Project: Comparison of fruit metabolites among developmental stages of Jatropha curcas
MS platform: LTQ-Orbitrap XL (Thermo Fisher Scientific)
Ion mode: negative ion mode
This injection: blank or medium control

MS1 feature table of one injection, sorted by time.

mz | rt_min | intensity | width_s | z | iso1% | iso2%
394.053 | 25.23 | 4.4e4 | 26 | - | - | -
577.027 | 25.23 | 4.0e4 | 14 | - | - | -
142.975 | 25.23 | 3.9e4 | 18 | - | - | -
348.109 | 25.26 | 6.3e4 | 74 | - | - | -
577.066 | 25.26 | 5.3e4 | 18 | - | - | -
348.086 | 25.26 | 4.0e4 | 12 | - | - | -
576.977 | 25.29 | 5.9e4 | 14 | - | - | -
829.318 | 25.29 | 4.2e4 | 21 | - | - | -
577.098 | 25.29 | 3.7e4 | 23 | - | - | -
316.947 | 25.32 | 5.4e4 | 11 | - | - | -
577.147 | 25.32 | 4.8e4 | 23 | - | - | -
197.920 | 25.32 | 2.8e4 | 19 | - | - | -
577.084 | 25.35 | 4.6e4 | 37 | - | - | -
346.088 | 25.35 | 3.9e4 | 16 | - | - | -
248.960 | 25.35 | 3.3e4 | 25 | - | - | -
964.504 | 25.38 | 4.9e4 | 18 | - | - | -
1053.284 | 25.38 | 3.0e4 | 11 | - | - | -
576.965 | 25.41 | 4.7e4 | 14 | - | - | -
1181.437 | 25.41 | 2.9e4 | 14 | - | - | -
867.291 | 25.44 | 5.2e4 | 19 | - | - | -
577.158 | 25.47 | 3.2e4 | 16 | - | - | -
878.332 | 25.50 | 5.4e4 | 102 | - | - | -
715.220 | 25.50 | 4.2e4 | 19 | - | - | -
577.104 | 25.50 | 3.2e4 | 12 | - | - | -
214.134 | 25.50 | 3.2e4 | 12 | - | - | -
219.845 | 25.50 | 3.0e4 | 11 | - | - | -
836.356 | 25.53 | 6.9e4 | 18 | - | - | -
473.973 | 25.56 | 3.6e4 | 16 | - | - | -
394.053 | 25.59 | 4.5e4 | 81 | - | - | -
577.269 | 25.59 | 4.3e4 | 23 | - | - | -
700.209 | 25.61 | 7.0e4 | 53 | - | - | -
577.204 | 25.61 | 4.4e4 | 14 | - | - | -
220.967 | 25.61 | 3.8e4 | 18 | - | - | -
791.672 | 25.61 | 3.2e4 | 14 | - | - | -
348.087 | 25.64 | 6.0e4 | 18 | - | - | -
385.081 | 25.64 | 3.4e4 | 11 | - | - | -
128.959 | 25.64 | 3.2e4 | 18 | - | - | -
348.111 | 25.67 | 3.4e4 | 16 | - | - | -
1163.674 | 25.67 | 3.2e4 | 16 | - | - | -
366.112 | 25.70 | 3.6e4 | 19 | - | - | -
220.966 | 25.73 | 5.1e4 | 87 | - | - | -
180.973 | 25.76 | 4.3e4 | 18 | - | - | -
277.147 | 25.79 | 7.0e4 | 12 | - | - | -
248.959 | 25.82 | 5.9e4 | 16 | - | - | -
347.082 | 25.85 | 4.4e4 | 44 | - | - | -
254.938 | 25.85 | 3.8e4 | 35 | - | - | -
795.906 | 25.85 | 2.9e4 | 16 | - | - | -
700.209 | 25.88 | 5.8e4 | 30 | - | - | -
573.067 | 25.88 | 4.9e4 | 148 | - | - | -
387.967 | 25.88 | 3.9e4 | 16 | - | - | -
412.100 | 25.88 | 3.6e4 | 16 | - | - | -
405.052 | 25.88 | 3.2e4 | 21 | - | - | -
577.202 | 25.91 | 3.9e4 | 11 | - | - | -
304.099 | 25.91 | 3.0e4 | 25 | - | - | -
173.091 | 25.94 | 6.0e4 | 120 | - | - | -
1100.679 | 25.94 | 5.7e4 | 42 | - | - | -
866.298 | 25.94 | 5.1e4 | 58 | - | - | -
316.947 | 25.94 | 3.8e4 | 14 | - | - | -
511.033 | 25.94 | 3.7e4 | 34 | - | - | -
577.301 | 25.97 | 6.5e4 | 16 | - | - | -
577.247 | 25.97 | 4.3e4 | 9 | - | - | -
577.267 | 26.00 | 4.5e4 | 19 | - | - | -
392.056 | 26.03 | 6.5e4 | 94 | - | - | -
348.090 | 26.03 | 5.6e4 | 42 | - | - | -
576.987 | 26.06 | 5.9e4 | 11 | - | - | -
282.073 | 26.06 | 4.3e4 | 11 | - | - | -
185.001 | 26.06 | 3.4e4 | 42 | - | - | -
160.842 | 26.06 | 2.9e4 | 34 | - | - | -
576.965 | 26.09 | 3.7e4 | 14 | - | - | -
338.012 | 26.12 | 5.6e4 | 60 | - | - | -
144.991 | 26.12 | 5.2e4 | 55 | - | - | -
577.140 | 26.12 | 4.7e4 | 19 | - | - | -
577.090 | 26.12 | 4.4e4 | 16 | - | - | -
728.270 | 26.12 | 4.3e4 | 27 | - | - | -
248.077 | 26.12 | 4.0e4 | 44 | - | - | -
661.388 | 26.14 | 5.3e4 | 25 | - | - | -
577.222 | 26.14 | 4.4e4 | 9 | - | - | -
417.091 | 26.17 | 3.2e4 | 23 | - | - | -
197.915 | 26.20 | 3.1e4 | 14 | - | - | -
720.194 | 26.23 | 3.1e4 | 19 | - | - | -
1181.437 | 26.26 | 4.2e4 | 21 | - | - | -
453.269 | 26.26 | 4.2e4 | 46 | - | - | -
188.676 | 26.26 | 3.0e4 | 53 | - | - | -
577.126 | 26.29 | 4.8e4 | 71 | - | - | -
283.954 | 26.29 | 3.0e4 | 14 | - | - | -
1137.656 | 26.32 | 3.2e4 | 32 | - | - | -
577.210 | 26.35 | 5.5e4 | 28 | - | - | -
577.068 | 26.35 | 4.7e4 | 18 | - | - | -
1041.606 | 26.35 | 4.1e4 | 14 | - | - | -
198.969 | 26.35 | 3.6e4 | 25 | - | - | -
478.059 | 26.38 | 4.2e4 | 19 | - | - | -
446.068 | 26.38 | 4.1e4 | 44 | - | - | -
321.173 | 26.41 | 4.7e4 | 55 | - | - | -
520.051 | 26.41 | 3.7e4 | 11 | - | - | -
866.297 | 26.41 | 3.7e4 | 23 | - | - | -
737.076 | 26.41 | 3.2e4 | 14 | - | - | -
715.220 | 26.44 | 3.6e4 | 58 | - | - | -
220.966 | 26.47 | 4.7e4 | 44 | - | - | -
576.999 | 26.47 | 4.6e4 | 16 | - | - | -
248.960 | 26.47 | 4.0e4 | 48 | - | - | -
